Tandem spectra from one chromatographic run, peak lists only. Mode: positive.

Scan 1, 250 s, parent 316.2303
132.0681 10
145.0775 5
271.2186 24
299.2142 100
300.2166 18

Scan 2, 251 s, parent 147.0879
104.0489 5
119.0585 9
131.0612 52
132.0683 100
133.0734 11

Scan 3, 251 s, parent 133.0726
92.0464 21
93.0525 7
114.8637 4
131.0615 6
133.0763 100

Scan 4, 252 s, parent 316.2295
131.0631 4
132.0679 17
133.0737 17
145.0761 18
146.0854 6
172.0968 5
239.1527 5
265.7078 5
266.9734 4
269.2135 4
271.2189 15
272.2125 4
294.8988 4
297.1961 6
299.2137 100
300.2150 17

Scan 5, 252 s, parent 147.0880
104.0488 4
119.0628 14
131.0607 60
132.0690 100
133.0725 10

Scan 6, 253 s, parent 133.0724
92.0496 22
93.0467 6
118.0510 15
131.0615 22
133.0764 100

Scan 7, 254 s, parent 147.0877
92.0510 4
119.0602 5
131.0605 44
132.0687 100
133.0697 6

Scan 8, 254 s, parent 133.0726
54.0445 4
56.0036 4
71.9275 3
76.8809 5
92.0481 12
93.0506 5
93.8677 5
118.0526 7
119.0551 5
131.0629 6
133.0760 100

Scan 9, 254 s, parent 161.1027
49.0010 8
119.0595 15
131.0586 28
131.9292 8
132.0677 100
133.0737 16
145.0834 13
146.0802 17
147.0753 7
148.0609 13
159.0896 18

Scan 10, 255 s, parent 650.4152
103.0772 15
104.0787 11
125.9948 11
192.1382 11
204.1622 11
244.9409 14
270.9814 10
388.9108 12
409.0271 11
448.9761 17
460.2796 13
462.9156 11
475.9885 13
477.9982 12
492.9604 11
528.9138 12
540.0028 18
540.8202 14
541.9955 12
622.0225 100
623.0299 18
626.1184 11

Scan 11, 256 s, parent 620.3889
168.0048 9
248.9802 8
289.9320 9
290.9314 12
291.9342 8
309.9544 11
331.9594 13
351.9643 9
353.9606 9
393.9734 22
395.9697 15
413.9736 16
415.9721 16
455.9883 28
457.9842 14
475.9973 27
477.9915 54
478.9868 11
538.0353 8
540.0054 100
541.0175 8
558.0123 42

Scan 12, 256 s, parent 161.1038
92.0461 12
102.0336 10
104.0531 14
108.0599 12
118.0506 12
119.0593 24
129.1436 13
131.0607 27
132.0682 100
132.1667 7
133.0731 22
134.1539 11
144.0832 8
145.0750 13
146.0784 15
146.0851 14
146.1818 6
161.1077 31

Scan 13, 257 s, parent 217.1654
82.9890 19
92.0538 23
98.9743 50
109.1002 19
114.9446 19
116.9919 21
119.0622 18
131.0606 48
132.0702 99
132.9590 47
133.0738 39
134.0711 20
134.9937 18
139.0275 21
145.0751 100
146.0845 35
147.0905 33
149.9567 18
157.0220 18
159.0975 18
160.0969 19
185.7937 21

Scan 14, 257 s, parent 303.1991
113.0608 8
132.0668 17
133.0782 7
145.0772 7
159.0042 10
159.0910 7
171.1172 8
172.0393 10
175.0256 9
195.0627 6
209.1073 7
215.1458 8
253.0361 7
255.0582 9
257.2009 35
258.1225 6
258.2012 7
262.1573 9
285.1973 100
286.2014 8
287.1979 6
301.2327 9

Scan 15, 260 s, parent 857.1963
219.1764 100
220.1803 15
622.0284 24
623.0242 6

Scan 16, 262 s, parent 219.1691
105.0684 16
106.0731 10
107.0847 15
119.0845 28
121.1016 13
133.0784 10
133.1016 33
143.0875 14
144.0905 9
145.1039 16
147.0809 14
155.0669 8
160.1224 9
161.0960 15
161.1315 24
170.1131 8
173.0971 10
175.1116 8
175.1480 11
187.1105 14
203.1434 100
204.1472 15

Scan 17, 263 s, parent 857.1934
175.0389 7
188.1186 7
189.0526 6
219.1761 100
220.1842 14
241.1527 7
268.9885 6
414.0255 6
587.2150 7
595.8673 6
609.8113 7
614.9290 7
622.0132 28
631.3494 8
635.3429 8
643.8218 6
643.9328 7
698.2852 6
717.8985 8
724.3779 6
779.5251 9
781.7975 8

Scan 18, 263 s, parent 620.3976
167.9424 19
247.9324 13
269.9254 11
271.9318 12
289.9461 16
291.9417 20
292.9291 11
324.9619 12
329.9638 19
331.9551 24
351.9548 13
353.9615 19
373.9579 23
393.9676 25
413.9792 11
415.9680 12
416.9644 12
455.9829 27
475.9924 20
477.9911 52
540.0071 100
558.0158 47

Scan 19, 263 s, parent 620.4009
186.9614 20
227.9249 13
247.9322 18
269.9393 21
289.9461 14
290.9287 14
291.9377 12
329.9646 14
331.9518 17
333.9484 12
351.9510 16
353.9540 13
373.9687 11
393.9775 17
413.9771 36
415.9762 25
457.9738 12
475.9990 39
477.9889 55
540.0081 100
541.0022 23
558.0119 19

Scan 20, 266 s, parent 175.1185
104.0510 4
119.0585 10
131.0617 21
132.0685 100
133.0729 8
145.0775 17
146.0846 6
159.0914 7
173.1044 5

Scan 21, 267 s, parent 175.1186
119.0585 9
131.0607 17
132.0687 100
133.0721 7
145.0768 11

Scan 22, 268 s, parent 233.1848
119.0852 4
133.0636 4
133.1018 10
147.1169 7
159.0830 4
159.1207 5
161.0970 16
175.1124 5
201.1292 14
202.1364 5
203.1446 7
217.1605 100
218.1638 14

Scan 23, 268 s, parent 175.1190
105.0671 4
114.9512 5
117.0630 5
119.0615 6
119.8899 5
120.1230 4
128.9586 4
130.0448 4
131.0608 32
132.0691 100
133.0764 13
145.0774 11
146.0849 8
149.8302 4
157.0720 4
159.0944 7
173.1106 4

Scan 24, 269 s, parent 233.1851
105.0690 5
119.0853 6
131.0877 5
133.0651 6
133.1014 9
135.1170 5
147.1174 5
159.0822 5
159.1176 4
161.0970 16
175.1128 4
187.1135 8
201.1288 12
202.1348 5
203.1432 7
217.1602 100
218.1638 16

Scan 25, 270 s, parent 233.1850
105.0694 7
107.0843 4
119.0855 6
131.0882 5
133.0660 7
133.1015 8
143.0838 5
147.1194 6
159.1181 4
161.0965 15
161.1321 7
175.1135 5
187.1120 11
189.1281 5
201.1284 16
202.1343 7
217.1603 100
218.1646 17

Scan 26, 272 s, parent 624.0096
393.9737 4
540.0025 12
622.0282 100

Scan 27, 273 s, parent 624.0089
475.9956 5
540.0023 12
558.0162 6
622.0278 100

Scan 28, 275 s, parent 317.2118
107.9517 9
129.1461 8
131.0616 8
132.0686 15
133.0735 10
147.0803 7
160.0921 9
171.9900 9
173.1018 8
187.1191 7
187.9361 8
197.0650 7
222.1499 8
234.1149 7
246.9621 11
255.9709 9
256.9613 7
271.2180 28
272.2280 9
284.9281 7
299.2134 100
300.2150 30

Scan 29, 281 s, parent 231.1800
111.0908 8
114.9425 8
119.0611 32
122.0946 10
130.0945 9
131.0599 14
132.0689 100
132.9556 15
133.0748 20
145.0765 59
146.0874 12
147.0897 17
157.1092 8
158.0978 8
159.1020 11
173.1066 11
173.9617 8
175.1177 9
183.0850 8
189.1454 9
217.1593 21
217.1864 10

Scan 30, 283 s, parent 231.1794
91.0572 8
100.9438 7
111.1222 7
120.0596 11
120.0901 7
123.0832 7
131.0614 22
132.0159 8
132.0686 100
132.9619 8
133.0744 28
135.1115 7
145.0773 55
157.1042 7
158.9365 8
159.0945 15
159.1898 9
211.1221 8
213.1062 8
217.1622 15
229.1361 7
229.1710 16

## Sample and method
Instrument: impact
Preparation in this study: Sea surface water extracted on C18 or carbon solid phase; aerosol collected as sea spray; injections of 5-20 uL; reversed-phase LC on Bruker maXis Impact QTOF.
Study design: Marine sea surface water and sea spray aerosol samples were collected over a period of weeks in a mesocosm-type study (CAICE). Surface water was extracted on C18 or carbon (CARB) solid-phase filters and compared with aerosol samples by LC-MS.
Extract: carbon solid-phase filter
Method: injection 20 uL
Material: sea surface water
Data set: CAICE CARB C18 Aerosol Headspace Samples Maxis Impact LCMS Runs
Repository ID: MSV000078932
